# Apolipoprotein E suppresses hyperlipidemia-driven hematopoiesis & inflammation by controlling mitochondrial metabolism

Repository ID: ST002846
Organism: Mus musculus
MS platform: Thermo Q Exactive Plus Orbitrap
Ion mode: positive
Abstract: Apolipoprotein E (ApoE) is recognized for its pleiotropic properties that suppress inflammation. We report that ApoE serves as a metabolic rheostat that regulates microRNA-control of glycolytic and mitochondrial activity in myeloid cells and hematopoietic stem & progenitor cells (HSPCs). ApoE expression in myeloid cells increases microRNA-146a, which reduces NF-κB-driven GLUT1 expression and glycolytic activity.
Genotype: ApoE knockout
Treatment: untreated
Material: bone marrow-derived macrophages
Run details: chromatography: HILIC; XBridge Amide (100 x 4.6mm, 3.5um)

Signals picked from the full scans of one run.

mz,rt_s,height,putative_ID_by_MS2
222.055,396,1.1e6,
114.066,398,1.6e7,
79.990,398,2.5e6,
79.990,403,2.4e6,
170.081,405,7.0e6,
81.045,405,2.7e6,
105.042,405,2.3e6,
246.170,410,2.3e6,
83.060,411,8.8e6,
158.154,411,7.7e6,
170.081,413,1.4e7,
74.096,422,3.7e6,
185.165,422,1.3e6,C10H21N2O+
132.102,434,1.5e6,
166.086,436,2.7e6,C9H12NO2+
232.154,436,1.5e6,
167.089,441,3.9e6,
188.070,443,2.1e6,
205.097,445,7.4e6,Tryptophan; C11H12N2O2 [M+H]+
425.137,445,1.1e6,
166.086,446,4.9e7,C9H12NO2+
132.102,446,2.6e7,
120.081,446,6.4e6,
105.110,450,2.1e7,
148.114,450,7.7e6,
104.110,450,2.6e6,
147.117,450,1.8e6,
132.102,451,7.8e7,
144.982,451,2.8e6,
104.103,451,2.3e6,
104.110,451,2.0e6,
460.120,458,1.7e6,
713.065,462,1.1e7,
711.068,462,8.8e6,
717.059,462,4.9e6,
709.071,462,4.6e6,
719.056,462,1.9e6,
707.074,462,1.1e6,
130.050,465,1.2e6,
132.102,467,1.2e8,
144.982,467,4.1e6,
335.105,468,1.7e7,
134.027,468,4.2e6,
90.091,468,1.6e6,
270.154,468,1.2e6,
132.102,470,3.4e8,
220.118,470,4.1e7,
218.138,470,2.1e7,C10H20NO4+
86.096,470,2.1e7,
173.128,470,5.0e6,
122.081,470,2.3e6,
209.102,470,1.5e6,
226.128,470,1.0e6,
86.096,472,1.8e7,
83.060,472,9.9e6,
242.099,472,4.4e6,
132.107,472,2.3e6,
258.073,472,1.9e6,
231.084,472,1.5e6,
133.099,472,1.0e6,
81.045,473,2.8e6,
164.128,473,1.3e6,
137.071,473,1.2e6,
353.116,475,1.5e7,
150.058,475,2.5e6,Methionine; C5H11NO2S [M+H]+
90.055,475,2.3e6,
181.028,477,6.5e6,
105.042,477,3.6e6,
158.117,477,2.9e6,
118.086,477,1.9e6,C5H12NO2+
222.055,477,1.9e6,
309.126,477,1.6e6,
133.031,478,1.6e6,
198.087,484,1.1e7,
158.117,484,4.2e6,
170.081,484,3.9e6,
90.055,484,2.1e6,
187.057,484,1.9e6,
146.165,484,1.1e6,C7H20N3+
150.058,485,6.6e7,Methionine; C5H11NO2S [M+H]+
133.032,485,6.0e6,
165.051,485,2.8e6,
241.049,485,1.5e6,
200.023,485,1.2e6,
96.922,485,1.1e6,
199.001,485,1.0e6,
83.060,487,1.0e7,
64.016,487,6.4e6,
79.990,487,5.7e6,
112.896,487,1.3e6,
139.050,487,9.9e5,
315.166,489,1.1e7,
328.138,489,2.3e6,
104.992,489,1.2e6,
156.042,492,1.2e7,
140.068,492,1.1e7,
235.165,492,4.9e6,
262.165,492,1.6e6,
144.102,492,1.5e6,
257.147,492,1.4e6,
118.086,494,1.3e8,C5H12NO2+
119.089,494,6.9e6,
134.117,495,1.9e7,
251.196,495,3.9e6,
176.139,497,3.5e7,
104.107,499,3.3e7,
182.081,509,7.6e7,C9H12NO3+
83.060,509,1.0e7,
72.081,509,1.0e7,
64.016,509,6.9e6,
165.054,509,4.9e6,
136.076,509,4.5e6,
204.133,509,1.2e6,
123.044,509,1.2e6,
204.123,510,1.5e8,
105.042,510,4.7e6,
81.045,510,3.0e6,
265.112,512,3.8e7,C12H17N4OS+
64.016,512,6.7e6,
122.071,512,3.1e6,
144.048,512,1.2e6,
204.113,512,1.1e6,
72.081,514,1.1e7,
229.154,514,2.7e6,
159.113,514,2.2e6,
132.102,515,1.5e7,
79.990,515,7.9e6,
162.050,515,1.5e6,
178.024,517,2.1e6,
243.101,519,1.0e6,
294.154,521,2.9e6,
148.004,521,2.7e6,
118.122,521,1.9e6,
163.978,522,1.6e7,
185.960,522,4.6e6,
120.966,522,3.5e6,
193.998,522,1.6e6,
156.078,524,1.2e6,
143.048,527,8.6e6,
126.022,529,1.1e8,
79.990,529,4.6e7,
163.978,529,3.1e7,
167.048,529,8.0e6,
364.904,529,4.9e6,
251.036,529,4.0e6,
326.948,529,2.5e6,
189.988,529,1.2e6,
414.007,529,1.2e6,
283.936,529,1.0e6,
201.934,531,5.6e7,
205.961,531,3.2e7,
299.910,531,1.3e7,
303.938,531,6.8e6,
368.931,531,2.8e6,
401.915,531,2.4e6,
462.881,531,1.1e6,
466.908,531,1.1e6,
166.951,531,1.0e6,
136.940,532,1.3e8,
234.917,532,4.9e7,
397.887,532,3.6e6,
332.894,534,1.7e7,
112.896,534,5.4e6,
430.871,534,2.5e6,
114.893,534,1.7e6,
495.864,534,1.5e6,
116.071,536,5.5e6,
316.920,536,3.1e6,
191.982,536,1.6e6,
218.943,537,6.0e6,
317.003,539,1.8e6,
256.982,539,1.7e6,
83.060,541,8.2e6,
156.078,541,1.2e6,
104.992,542,2.7e6,
122.081,542,2.1e6,
118.123,542,1.4e6,
105.042,544,1.9e7,
120.966,544,7.9e6,
241.008,544,1.1e6,
301.029,544,1.1e6,
202.969,546,1.1e7,
284.972,546,9.8e6,
128.068,546,1.8e6,
106.086,546,1.2e6,
64.016,547,9.4e7,
285.055,547,6.5e6,
225.034,547,6.2e6,
366.975,547,3.3e6,
448.978,547,1.7e6,
80.948,549,1.9e6,
135.003,549,1.8e6,
104.988,549,1.5e6,
187.003,549,1.4e6,
244.954,551,6.3e6,
162.951,551,1.9e6,
326.957,552,3.0e6,
268.983,554,3.3e6,
186.986,554,3.1e6,
165.013,554,3.0e6,
408.960,554,2.1e6,
104.988,554,1.8e6,
490.963,554,1.7e6,
64.014,554,1.4e6,
64.016,556,2.0e8,
572.965,556,1.1e6,
268.998,557,4.0e8,
186.995,557,3.4e8,
351.001,557,2.0e8,
433.004,557,1.3e8,
75.445,557,1.5e6,
254.983,557,1.4e6,
104.992,559,2.2e8,
105.042,559,9.0e7,
186.988,559,3.2e6,
146.019,560,7.3e7,
228.022,560,1.0e7,
187.004,560,2.0e6,
105.042,562,1.0e8,
681.017,562,1.8e6,
515.007,564,9.3e7,
597.010,564,6.1e7,
679.012,564,4.1e7,
761.014,564,3.1e7,
843.017,564,2.1e7,
271.002,564,4.6e6,
802.016,564,4.1e6,
353.005,564,3.2e6,
66.334,564,2.4e6,
350.979,564,1.3e6,
66.333,564,1.2e6,
187.999,565,1.5e7,
720.014,565,4.1e6,
761.516,565,1.9e6,
884.019,565,1.8e6,
75.445,565,1.5e6,
64.016,567,1.9e8,
843.518,567,1.5e6,
707.987,567,1.2e6,
556.009,567,9.9e5,
720.515,569,1.6e6,
104.988,569,1.5e6,
186.984,569,1.1e6,
269.018,574,9.9e5,
679.514,575,1.5e6,
638.011,577,3.4e6,
64.016,578,2.0e8,
680.015,578,7.0e6,
104.996,578,1.4e6,
638.512,578,1.2e6,
105.042,580,1.0e8,
187.004,580,2.1e6,
845.022,580,1.1e6,
105.996,582,5.0e6,
530.981,587,1.6e6,
104.988,587,1.6e6,
105.042,588,9.3e7,
298.025,588,1.2e7,
216.022,588,7.2e6,
380.028,588,7.0e6,
462.031,588,5.5e6,
544.034,588,4.9e6,
626.036,588,4.1e6,
90.055,588,3.0e6,
708.039,588,2.8e6,
790.041,588,2.1e6,
872.044,588,1.3e6,
310.057,588,1.1e6,
332.039,588,9.8e5,
134.019,590,1.7e7,
184.094,591,3.4e6,
200.068,591,2.6e6,
154.059,591,2.5e6,
162.112,591,2.0e6,C7H16NO3+
120.966,591,1.8e6,
176.041,591,1.5e6,
132.077,591,1.4e6,
266.097,591,1.1e6,
612.983,591,1.0e6,
202.969,593,3.8e6,
328.035,596,3.9e6,
246.032,596,3.1e6,
448.978,596,2.3e6,
492.041,596,2.0e6,
574.044,596,1.7e6,
656.047,596,1.2e6,
164.029,598,6.2e6,
284.972,598,6.0e6,
410.038,598,2.4e6,
269.014,598,1.9e6,
64.016,600,1.8e8,
366.975,600,3.3e6,
79.990,600,3.0e6,
105.996,611,4.9e6,
104.989,611,1.5e6,
186.987,613,2.6e6,
188.999,614,2.7e6,
105.042,618,9.3e7,
284.009,618,3.5e6,
120.003,618,2.8e6,
66.334,618,2.1e6,
366.012,618,1.8e6,
202.006,618,1.4e6,
75.445,618,1.3e6,
268.979,618,1.2e6,
448.015,619,1.9e6,
530.018,619,1.5e6,
104.996,619,1.5e6,
612.020,619,1.2e6,
106.996,619,1.0e6,
104.992,622,1.9e8,
64.016,624,1.8e8,
640.033,626,1.1e6,
273.043,627,1.6e7,
355.046,627,1.5e7,
437.049,627,9.7e6,
519.052,627,9.6e6,
601.055,627,7.2e6,
683.057,627,5.2e6,
296.066,627,4.1e6,
765.060,627,3.9e6,
130.050,627,3.7e6,
64.016,629,1.7e8,
280.092,629,5.3e7,
191.040,629,3.3e7,
362.095,629,1.7e7,
147.076,629,1.5e7,Glutamine; C5H10N2O3 [M+H]+
444.098,629,5.3e6,
448.143,629,2.8e6,
169.058,629,2.6e6,
847.063,629,2.6e6,
690.106,629,1.6e6,
772.108,629,1.1e6,
441.094,629,1.0e6,
104.107,631,2.7e7,
537.195,631,7.0e6,
258.110,631,6.6e6,
526.101,631,3.6e6,
608.104,631,2.3e6,
619.197,631,1.2e6,
207.207,631,9.8e5,
268.992,634,6.4e6,
350.992,634,1.8e6,
104.988,634,1.5e6,
162.998,635,3.7e6,
184.980,635,3.0e6,
348.986,635,2.4e6,
430.989,635,2.1e6,
245.001,635,1.4e6,
512.992,635,1.3e6,
594.995,635,1.2e6,
676.996,635,1.0e6,
268.987,637,3.9e6,
106.046,637,3.7e6,
266.983,637,3.3e6,
314.020,637,1.6e6,
350.984,637,1.2e6,
64.016,639,1.8e8,
150.014,639,2.3e6,
232.017,639,1.3e6,
584.983,640,1.0e6,
269.014,642,2.2e6,
187.004,642,2.2e6,
66.334,642,2.0e6,
351.024,642,1.2e6,
64.016,647,1.8e8,
64.016,650,1.8e8,
342.030,650,1.3e6,
186.987,652,2.9e6,
260.027,652,1.5e6,
238.045,652,1.1e6,
763.020,657,1.4e6,
187.004,660,2.0e6,
351.019,660,1.0e6,
64.016,662,2.0e8,
104.996,662,1.5e6,
105.996,663,4.6e6,
706.023,663,1.5e6,
64.016,665,1.8e8,
192.024,665,6.0e6,
214.006,665,5.0e6,
296.009,665,4.9e6,
378.012,665,3.6e6,
460.015,665,3.0e6,
542.018,665,2.4e6,
624.020,665,2.3e6,
148.060,665,1.9e6,glutamic acid; C5H9NO4 [M+H]+
788.026,665,1.2e6,
186.988,666,2.6e6,
843.519,666,1.0e6,
82.026,668,1.4e6,
638.513,668,1.2e6,
64.014,670,1.3e6,
64.016,671,1.8e8,
186.988,671,3.1e6,
104.989,671,1.7e6,
802.518,671,1.5e6,
104.992,673,2.2e8,
106.046,673,4.2e6,
526.988,673,9.9e5,
